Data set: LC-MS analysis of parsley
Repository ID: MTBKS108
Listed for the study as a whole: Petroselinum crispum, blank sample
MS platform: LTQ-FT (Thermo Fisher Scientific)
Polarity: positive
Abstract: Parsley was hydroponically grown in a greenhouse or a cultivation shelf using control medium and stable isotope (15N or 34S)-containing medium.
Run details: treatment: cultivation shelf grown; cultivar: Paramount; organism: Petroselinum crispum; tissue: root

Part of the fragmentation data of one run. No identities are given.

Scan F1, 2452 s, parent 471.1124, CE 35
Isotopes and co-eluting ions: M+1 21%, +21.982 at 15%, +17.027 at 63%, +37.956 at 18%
(222.9890,999) (427.2809,124) (453.2639,55) (452.2811,53) (435.0808,50) (339.2136,44)

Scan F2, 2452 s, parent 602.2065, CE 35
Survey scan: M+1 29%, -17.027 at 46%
(584.3007,999) (455.3687,505) (566.3277,486) (583.2470,472) (223.0625,385) (437.4606,377) (423.1979,332) (405.2609,202) (277.0731,154) (438.8680,152) (557.4390,143) (509.4731,129) (454.3474,108) (491.2782,99) (391.1355,96) (470.4089,95) (501.5366,88) (440.0022,86) (565.2714,86) (453.0037,84) (535.8452,83) (540.6373,76) (312.9735,76) (539.3995,75) (556.2150,75) (247.2585,72) (585.2192,72) (285.0446,70)

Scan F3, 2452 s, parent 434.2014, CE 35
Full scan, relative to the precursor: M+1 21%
(294.9945,999) (285.0524,948) (254.7981,712) (259.0277,527) (416.3450,268) (201.1203,253) (219.0154,246) (189.1272,237) (241.0367,141) (132.9604,129) (415.1676,126) (302.1829,113) (171.1093,95) (417.0570,84) (145.0094,77) (162.9679,73) (207.1482,73) (146.9325,70) (150.0609,59) (276.8499,55) (398.2680,54) (126.9780,54) (231.0542,50) (236.9085,49) (271.2684,46) (175.0895,33) (411.9827,33) (249.1067,31)

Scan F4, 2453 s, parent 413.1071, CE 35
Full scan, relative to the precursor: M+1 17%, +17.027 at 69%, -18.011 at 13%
(251.0707,999) (395.1897,335) (394.3748,255) (163.0223,55) (377.2146,37) (205.0092,35)

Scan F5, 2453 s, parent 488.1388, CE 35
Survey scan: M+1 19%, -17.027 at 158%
(469.3617,999) (470.3214,790) (223.1394,602) (335.2486,540) (326.3675,457) (471.1117,354) (355.2303,307) (443.2182,208) (359.0807,188) (457.1609,174) (357.1569,173) (333.2301,168) (358.2008,163) (451.3944,152) (423.3825,134) (363.2405,131) (311.1128,125) (336.2360,123) (452.4294,117) (340.4166,107) (444.3115,92) (438.5113,90) (292.2167,75) (430.9751,73) (457.9572,72) (213.1755,71) (337.2310,66) (466.3949,64)

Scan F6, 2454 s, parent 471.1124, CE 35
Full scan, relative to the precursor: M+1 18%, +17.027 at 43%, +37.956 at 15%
(223.0558,999) (427.2114,102) (452.3703,55) (339.2231,42) (434.9794,37)

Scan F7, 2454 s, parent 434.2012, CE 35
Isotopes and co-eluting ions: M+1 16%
(294.9212,999) (285.0154,913) (258.8831,720) (254.9702,653) (219.1040,271) (189.0044,239) (201.0978,231) (133.0054,185) (415.1850,165) (416.3011,149) (302.1842,131) (241.1180,126) (416.9710,118) (162.9955,99) (277.1078,85) (237.1280,82) (207.0356,77) (150.0812,71) (171.0815,67) (257.7541,65) (254.2553,56) (398.1801,54) (144.9971,50) (223.0802,49) (147.0417,45) (231.0884,44) (165.0353,36) (249.0741,36)

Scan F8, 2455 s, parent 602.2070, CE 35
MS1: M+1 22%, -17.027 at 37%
(584.3763,999) (583.5457,383) (566.4648,351) (223.1322,270) (437.2784,270) (423.0225,203) (455.4558,199) (439.3947,191) (565.4590,172) (405.1163,145) (277.2995,77) (259.2381,74) (436.2988,69) (312.2882,46) (473.1778,46) (454.1058,44) (556.9245,43) (396.9113,41) (426.2469,41) (470.7180,40) (593.4911,39) (307.8710,37) (419.4299,36) (513.2701,36) (515.7506,35) (472.2339,34) (459.3987,33) (387.6553,32)

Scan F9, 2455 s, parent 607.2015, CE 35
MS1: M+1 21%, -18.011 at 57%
(445.2937,999) (588.4406,714) (589.3569,382) (444.3856,220) (431.3519,157) (408.4487,154) (561.1657,141) (426.1783,123) (503.3315,108) (441.4297,103) (340.9557,91) (467.2946,90) (563.3873,81) (570.5126,75) (233.2790,72) (571.4670,72) (410.4833,69) (215.1934,64) (446.3944,62) (459.3884,62) (553.2961,60) (477.3772,58) (597.5064,57) (598.1584,55) (375.2693,55) (591.7868,52) (339.1698,50) (295.1936,47)

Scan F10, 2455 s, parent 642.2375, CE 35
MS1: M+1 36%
(623.4565,999) (466.4875,468) (624.3486,461) (606.8415,373) (341.3114,322) (556.1979,302) (626.4382,299) (558.9783,291) (580.2922,284) (593.1259,251) (598.1131,243) (479.4838,233) (465.5581,217) (318.1253,210) (323.3600,210) (588.8262,207) (311.2664,207) (480.3568,186) (625.3582,180) (413.3242,178) (461.6943,169) (597.2564,157) (552.2433,153) (513.4309,151) (510.5710,150) (187.2058,147) (468.4307,146) (451.7128,143)

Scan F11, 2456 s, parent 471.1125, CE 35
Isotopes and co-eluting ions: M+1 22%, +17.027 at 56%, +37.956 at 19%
(223.0658,999) (427.2864,95) (453.2700,46) (339.0856,40) (452.3386,40) (435.1440,34)

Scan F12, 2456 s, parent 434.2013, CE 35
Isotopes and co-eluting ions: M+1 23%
(294.9365,999) (285.0418,858) (258.8964,623) (255.0005,614) (188.9977,326) (218.9839,244) (201.0938,216) (133.0321,159) (258.1135,133) (415.4432,118) (207.0520,111) (163.0727,102) (240.9231,100) (294.2627,92) (398.2314,85) (302.1475,85) (277.0843,81) (271.0992,81) (150.0078,70) (171.0513,69) (147.0312,67) (397.4395,62) (127.0356,53) (231.1104,46) (145.0422,44) (222.9587,44) (249.0842,40) (237.1419,33)

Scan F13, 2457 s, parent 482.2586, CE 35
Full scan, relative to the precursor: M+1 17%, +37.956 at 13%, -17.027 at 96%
(464.3969,999) (463.4844,370) (472.9208,262) (446.5275,241) (465.4041,216) (438.3583,200) (350.1935,184) (395.4397,135) (394.2615,112) (268.2183,108) (351.2706,103) (437.3280,99) (396.3264,97) (421.3517,88) (473.7681,75) (320.1708,69) (422.2658,65) (436.2824,63) (468.5074,53) (445.6567,52) (382.4580,51) (271.0205,50) (336.9706,49) (428.0785,47) (435.2629,45) (249.9096,43) (420.3264,43) (338.9425,42)

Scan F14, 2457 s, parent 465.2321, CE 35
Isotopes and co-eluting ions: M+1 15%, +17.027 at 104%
(447.3017,999) (419.0912,380) (403.2851,334) (446.2440,287) (378.3055,224) (456.5573,163) (379.3228,147) (435.0016,113) (401.3821,110) (333.1140,107) (325.3671,100) (321.1025,100) (433.9563,99) (231.0286,95) (275.8926,94) (285.1033,81) (429.3086,81) (302.8414,77) (291.1054,77) (180.9018,71) (450.5331,66) (442.3281,65) (221.0695,62) (177.1149,57) (390.6751,54) (405.2560,52) (402.3629,52) (387.0863,51)

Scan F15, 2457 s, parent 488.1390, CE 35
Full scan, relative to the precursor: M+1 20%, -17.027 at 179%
(326.1492,999) (335.2792,483) (469.2846,418) (470.4018,270) (223.1008,235) (471.1517,175) (333.1804,164) (451.3456,139) (443.2958,127) (274.8702,109) (358.2043,93) (479.1607,80) (336.2785,77) (355.3101,64) (405.0927,60) (315.3226,59) (444.3665,58) (359.1541,52) (418.9023,51) (163.0048,50) (452.3747,49) (357.2548,45) (356.2347,40) (413.3810,39) (457.5389,39) (363.4232,37) (427.7731,35) (456.2043,34)

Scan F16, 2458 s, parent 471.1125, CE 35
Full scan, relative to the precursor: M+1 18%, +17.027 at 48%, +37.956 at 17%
(223.0693,999) (427.2951,101) (452.3193,61) (453.3119,50) (231.0636,48) (339.1862,34)

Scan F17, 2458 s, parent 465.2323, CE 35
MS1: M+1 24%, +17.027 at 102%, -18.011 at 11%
(447.2636,999) (446.4438,839) (403.3928,435) (378.3252,320) (455.5299,281) (402.1989,241) (421.3468,234) (429.3788,207) (344.1964,162) (332.7269,144) (435.2799,139) (302.9890,133) (379.2541,130) (375.8804,124) (294.8518,119) (401.1663,117) (284.9559,105) (377.1931,80) (230.9007,76) (430.2129,72) (427.2521,69) (283.0291,69) (374.3106,67) (248.9650,66) (307.2192,65) (233.2222,65) (354.1247,64) (222.8875,62)

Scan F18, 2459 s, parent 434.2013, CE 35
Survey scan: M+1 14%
(295.1143,999) (258.7675,820) (285.1184,809) (255.0319,679) (416.2641,302) (219.0568,288) (189.0349,277) (200.9905,227) (240.9280,149) (415.3093,146) (133.0297,128) (425.4310,128) (294.3176,126) (277.1138,125) (302.0424,106) (207.0026,100) (231.1153,90) (162.9035,88) (150.0970,87) (424.3973,81) (171.0706,78) (144.9697,72) (397.2010,70) (398.2407,69) (271.1346,65) (388.2659,58) (417.1476,51) (127.0435,48)

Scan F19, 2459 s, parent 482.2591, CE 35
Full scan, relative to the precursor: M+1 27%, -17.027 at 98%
(464.3300,999) (465.4207,314) (463.3109,188) (396.1726,177) (395.3192,109) (394.2824,106) (472.9010,104) (377.3660,93) (446.4394,88) (408.2987,81) (419.2909,78) (331.0880,75) (349.9174,72) (277.0334,60) (473.5475,60) (439.1781,56) (302.3654,56) (452.9362,54) (444.6530,53) (212.9603,42) (358.1789,41) (421.5105,39) (384.3767,37) (418.4306,36) (151.8379,34) (445.8200,31) (341.1353,31) (417.4922,31)

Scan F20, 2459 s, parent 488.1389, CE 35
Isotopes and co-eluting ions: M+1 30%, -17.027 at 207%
(326.1946,999) (335.2246,338) (469.3685,231) (223.1578,191) (470.3781,164) (333.0875,152) (355.3520,105) (471.1317,90) (336.2557,76) (451.4192,60) (443.2959,47) (358.2911,44) (193.1044,41) (413.4471,36) (359.2630,35) (274.9680,33) (457.4538,32) (479.3246,31)

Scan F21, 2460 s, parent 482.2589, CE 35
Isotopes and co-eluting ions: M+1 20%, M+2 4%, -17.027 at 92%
(464.4425,999) (463.3262,163) (446.4711,150) (395.2939,113) (465.3563,107) (473.0453,90) (394.2072,85) (437.4949,82) (396.4178,75) (441.9460,54) (350.3012,44) (421.2164,40) (271.2761,40) (378.2917,37) (314.9652,35) (417.8394,34) (308.1848,33) (340.0892,32) (473.8602,31) (389.0841,30)

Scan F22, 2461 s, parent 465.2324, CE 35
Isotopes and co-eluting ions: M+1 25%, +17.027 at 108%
(447.3810,999) (446.3910,636) (403.3570,440) (402.2728,358) (379.3887,332) (378.2584,310) (377.0222,225) (419.0221,190) (421.3922,161) (401.3925,154) (434.8666,132) (429.1292,123) (383.3101,120) (375.2640,109) (450.4491,98) (309.2415,90) (420.4517,88) (385.2793,86) (404.8730,85) (344.7623,79) (410.8125,75) (289.1104,74) (295.2072,73) (304.2367,70) (456.0814,70) (394.2106,68) (387.3486,67) (389.2106,63)

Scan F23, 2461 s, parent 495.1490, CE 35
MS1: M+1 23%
(477.1562,999) (450.2415,259) (247.1201,242) (451.2014,227) (319.2068,192) (475.9272,181) (459.3629,168) (363.2195,166) (448.9965,148) (374.0437,135) (430.1264,124) (333.1284,121) (345.3627,103) (314.0472,86) (220.9051,85) (335.0909,82) (467.2943,78) (485.5384,77) (479.8889,77) (433.2275,69) (431.3936,59) (350.2576,58) (294.3436,57) (365.3250,57) (317.3159,55) (343.0836,55) (460.1284,54) (193.1696,53)

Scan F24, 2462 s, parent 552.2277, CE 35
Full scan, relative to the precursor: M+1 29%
(211.1157,999) (170.1179,125) (534.2971,103) (508.2701,88) (179.0432,57) (533.3782,41) (372.2339,33) (506.1428,31)

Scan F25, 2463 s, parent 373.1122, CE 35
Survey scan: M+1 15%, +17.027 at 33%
(355.2091,999) (354.2036,703) (197.1395,561) (363.7482,280) (327.1895,245) (337.1264,166) (358.2015,165) (343.1491,165) (284.7857,149) (326.2360,148) (312.2350,129) (211.2438,124) (300.2623,123) (301.2616,96) (324.9965,75) (313.3143,73) (269.1909,73) (256.2269,65) (357.4140,64) (270.2403,53) (161.0898,48) (303.1988,48) (173.0566,47) (253.2910,42) (311.2351,38) (252.2007,35) (227.1652,35) (163.0089,34)

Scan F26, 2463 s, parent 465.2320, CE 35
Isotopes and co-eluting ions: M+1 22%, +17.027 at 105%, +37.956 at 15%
(447.2566,999) (403.3974,746) (446.3407,462) (421.3197,315) (303.1103,281) (379.3067,254) (402.6839,243) (378.4002,218) (377.3795,164) (384.3790,130) (420.1866,127) (429.0431,121) (418.2704,110) (363.2717,108) (455.9217,103) (429.8318,94) (448.4225,93) (419.2058,87) (290.2133,83) (437.2882,77) (401.3216,77) (422.2898,73) (385.2274,69) (443.7708,67) (427.0292,63) (217.0820,63) (376.3802,63) (357.1667,58)

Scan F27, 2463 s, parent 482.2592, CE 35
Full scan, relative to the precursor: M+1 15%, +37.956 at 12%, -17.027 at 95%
(464.4269,999) (465.2321,315) (394.2321,213) (438.4181,195) (463.3638,142) (395.3183,118) (411.1541,117) (378.3612,113) (446.3046,102) (328.0287,69) (472.7595,65) (421.6916,65) (406.8061,62) (268.2397,61) (459.3107,53) (418.3471,53) (454.3877,50) (403.4763,48) (169.2029,47) (336.1620,43) (278.9152,41) (436.4236,40) (349.4129,39) (392.1193,38) (467.4940,36) (314.1528,36) (219.7739,34) (442.8049,34)

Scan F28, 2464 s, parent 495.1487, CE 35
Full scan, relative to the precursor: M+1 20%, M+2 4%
(476.4149,999) (477.2654,926) (451.3331,648) (247.1697,499) (486.0595,462) (335.0935,405) (450.3798,377) (449.3113,371) (356.1600,304) (459.2356,302) (408.7466,291) (333.1497,277) (315.2926,227) (466.8252,213) (332.1974,210) (475.4013,206) (229.1063,198) (231.1737,180) (419.2759,168) (420.8516,167) (483.4135,163) (435.2336,157) (373.1943,156) (399.2635,151) (330.3148,137) (319.1912,132) (404.4499,131) (448.5004,118)

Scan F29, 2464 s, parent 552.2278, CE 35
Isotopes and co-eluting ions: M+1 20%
(211.0972,999) (170.1133,102) (179.0141,54) (533.8552,37) (325.0314,34) (507.1313,32)

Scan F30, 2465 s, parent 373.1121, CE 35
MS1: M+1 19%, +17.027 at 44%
(355.2318,999) (197.0345,501) (211.0891,237) (327.2761,205) (341.3814,190) (179.0795,179) (337.2129,131) (312.3087,114) (287.7166,114) (311.1801,104) (343.2572,93) (313.1862,87) (308.3718,74) (346.3659,68) (310.2772,68) (210.2404,68) (366.8153,60) (363.3750,55) (295.1589,55) (263.1518,54) (268.9466,53) (300.3171,48) (291.1966,48) (242.2731,48) (296.8087,44) (229.1702,41) (336.3984,41) (364.7997,39)

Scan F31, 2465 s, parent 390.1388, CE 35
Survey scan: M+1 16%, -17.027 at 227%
(372.7851,999) (355.1091,239) (197.0134,126)

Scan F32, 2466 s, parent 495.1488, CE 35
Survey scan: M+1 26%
(477.3424,999) (476.3526,550) (458.4052,416) (247.2291,318) (409.0302,286) (365.3080,231) (449.1052,226) (451.2224,222) (319.2196,187) (440.7088,156) (347.1781,143) (391.1658,133) (414.4211,133) (373.9582,125) (375.3524,125) (335.1851,123) (450.2837,122) (366.0463,115) (460.2470,111) (285.0140,110) (295.0692,110) (332.3710,108) (488.0880,107) (211.1879,96) (246.2809,96) (322.3812,94) (407.2786,91) (467.3172,78)

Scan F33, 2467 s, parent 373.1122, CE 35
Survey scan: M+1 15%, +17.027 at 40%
(354.9844,999) (197.0594,304) (179.1027,149) (313.2514,107) (326.2421,87) (342.9291,74) (344.0621,69) (298.3427,62) (327.2698,54) (345.3572,54) (219.0468,52) (249.1080,43) (269.1405,42) (357.1502,42) (274.2814,42) (329.1258,41) (337.1345,39) (322.1868,35) (265.9969,34) (308.0868,31)

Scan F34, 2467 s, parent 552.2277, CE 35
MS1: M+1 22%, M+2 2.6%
(210.9975,999) (212.1003,270) (534.2664,149) (535.1774,127) (169.9723,124) (508.2946,110) (178.9357,78) (423.2600,73) (301.0324,57) (509.2183,45) (302.2218,41) (377.2562,39) (543.6376,37) (471.9924,34) (411.3532,32) (171.0500,32) (303.1656,31)

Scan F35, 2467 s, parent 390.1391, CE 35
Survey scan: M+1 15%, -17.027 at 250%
(372.9659,999) (355.0825,283) (372.1351,189) (197.0423,186)

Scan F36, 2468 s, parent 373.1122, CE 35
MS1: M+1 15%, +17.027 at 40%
(356.2101,999) (355.0880,355) (308.1158,284) (328.2498,269) (272.1669,214) (357.1125,198) (284.1058,164) (286.2512,152) (327.2746,139) (313.2979,122) (365.3511,102) (342.2450,99) (358.3344,84) (311.3151,71) (314.2012,71) (299.3229,70) (211.0105,67) (323.1637,61) (340.1917,61) (198.1498,56) (341.2740,53) (296.2108,52) (345.3074,52) (344.2857,52) (331.1847,52) (343.1470,52) (298.2595,51) (364.2661,47)

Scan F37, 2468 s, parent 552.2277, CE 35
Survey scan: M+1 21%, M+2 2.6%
(211.0869,999) (170.0573,104) (179.0955,63)

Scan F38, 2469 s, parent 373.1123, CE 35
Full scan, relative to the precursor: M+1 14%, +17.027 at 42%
(355.2414,999) (197.0961,392) (179.0993,178) (326.9783,176) (329.3000,146) (310.3034,92) (285.2164,91) (363.2909,83) (343.1842,76) (328.0776,65) (308.1229,60) (364.2546,59) (219.0122,57) (313.3115,57) (341.9930,52) (344.3489,51) (183.1491,44) (269.0002,41) (357.2041,39) (365.0289,37) (132.1643,36) (231.2575,36) (325.2485,31) (286.0765,31) (161.0525,30) (323.1476,30)

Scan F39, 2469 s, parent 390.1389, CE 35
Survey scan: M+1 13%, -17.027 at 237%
(372.8092,999) (355.0438,266) (197.0327,145) (371.3680,31)

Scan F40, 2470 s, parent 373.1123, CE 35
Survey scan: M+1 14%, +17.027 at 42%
(356.1499,999) (307.9853,399) (328.3015,392) (365.3222,290) (357.2220,243) (312.2581,193) (355.1971,187) (314.1505,163) (271.9998,157) (337.2740,144) (299.8752,91) (251.1548,81) (325.7870,80) (284.1053,78) (309.2018,75) (301.2206,73) (267.1617,73) (285.2445,70) (330.2248,70) (318.3000,62) (286.0759,58) (313.2269,58) (276.8137,58) (358.3592,51) (220.2743,46) (235.2727,44) (342.2209,44) (320.0948,42)

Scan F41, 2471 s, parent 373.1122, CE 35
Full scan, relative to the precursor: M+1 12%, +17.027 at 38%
(355.2355,999) (196.9948,484) (354.2881,231) (307.8376,193) (363.9432,153) (337.3509,142) (311.3781,128) (179.0737,108) (211.0195,96) (310.3105,84) (241.2317,74) (326.6616,72) (312.3406,72) (329.2918,71) (349.3064,66) (296.8252,66) (183.1350,62) (341.0534,62) (313.3097,61) (272.0495,52) (129.0850,51) (336.6851,48) (339.2719,47) (178.2248,44) (247.1805,40) (277.2615,37) (328.2975,37) (321.1084,37)

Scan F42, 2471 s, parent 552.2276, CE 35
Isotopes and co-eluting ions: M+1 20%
(211.0531,999) (535.2418,196) (212.1984,139) (534.4540,106) (170.0984,71) (509.2787,65) (487.8434,44) (390.2415,41) (372.8905,39) (543.4697,34) (540.8033,34) (508.3570,33) (443.2647,33) (325.0497,31)

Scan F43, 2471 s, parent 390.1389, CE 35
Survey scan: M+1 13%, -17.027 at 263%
(372.8793,999) (355.1628,290) (197.0468,187) (372.2287,167)

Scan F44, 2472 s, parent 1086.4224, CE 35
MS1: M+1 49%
(905.3353,999) (1040.4576,858) (838.6177,527) (880.1251,333) (758.7301,200) (442.3521,197) (474.3228,185) (946.2170,163)

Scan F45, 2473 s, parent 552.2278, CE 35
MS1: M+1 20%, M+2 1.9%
(211.1226,999) (170.0213,113) (179.0176,61) (325.0383,34)

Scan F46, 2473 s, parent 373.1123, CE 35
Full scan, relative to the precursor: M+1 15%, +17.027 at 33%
(355.1311,999) (354.3835,433) (310.3192,226) (211.0718,210) (349.2215,181) (284.2383,174) (329.3221,173) (183.1452,169) (197.0985,145) (260.1390,138) (327.3106,138) (357.3456,132) (224.2495,127) (337.3086,125) (271.1844,117) (313.2229,105) (355.9782,105) (295.0572,105) (358.2084,96) (264.0938,93) (338.0154,93) (331.1779,91) (241.1414,86) (226.2064,77) (268.1102,76) (326.2570,73) (285.1142,73) (341.1952,65)

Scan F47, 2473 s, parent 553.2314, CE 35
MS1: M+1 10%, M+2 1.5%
(211.0221,999) (212.0922,133) (169.9310,119) (535.3405,102) (534.3791,92) (179.1634,72) (325.0010,45) (508.4110,31)

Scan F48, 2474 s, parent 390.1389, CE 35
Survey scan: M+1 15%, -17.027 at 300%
(372.7885,999) (355.0627,239) (196.9982,136) (211.0707,34)

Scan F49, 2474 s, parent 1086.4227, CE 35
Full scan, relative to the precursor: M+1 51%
(574.7131,999) (554.2139,637) (1040.5861,484) (454.1923,395) (899.8276,359) (924.4918,233) (1001.7974,186)

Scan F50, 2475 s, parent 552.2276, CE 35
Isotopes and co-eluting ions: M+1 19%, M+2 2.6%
(211.0353,999) (170.0476,97) (178.9939,60) (324.9734,33)

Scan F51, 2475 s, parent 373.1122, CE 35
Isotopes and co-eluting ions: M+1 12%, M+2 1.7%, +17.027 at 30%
(355.3122,999) (197.0828,448) (354.4082,393) (308.2714,221) (337.2332,195) (179.0975,141) (311.1237,139) (289.2730,121) (291.3271,116) (313.1983,111) (312.1519,100) (211.2039,97) (336.3657,91) (300.2994,89) (205.0826,89) (231.0630,84) (343.1281,80) (356.2176,78) (114.1004,77) (309.2944,70) (247.1711,69) (316.3317,66) (342.1127,66) (223.0305,63) (330.3791,60) (326.2275,59) (331.9017,58) (201.0524,57)
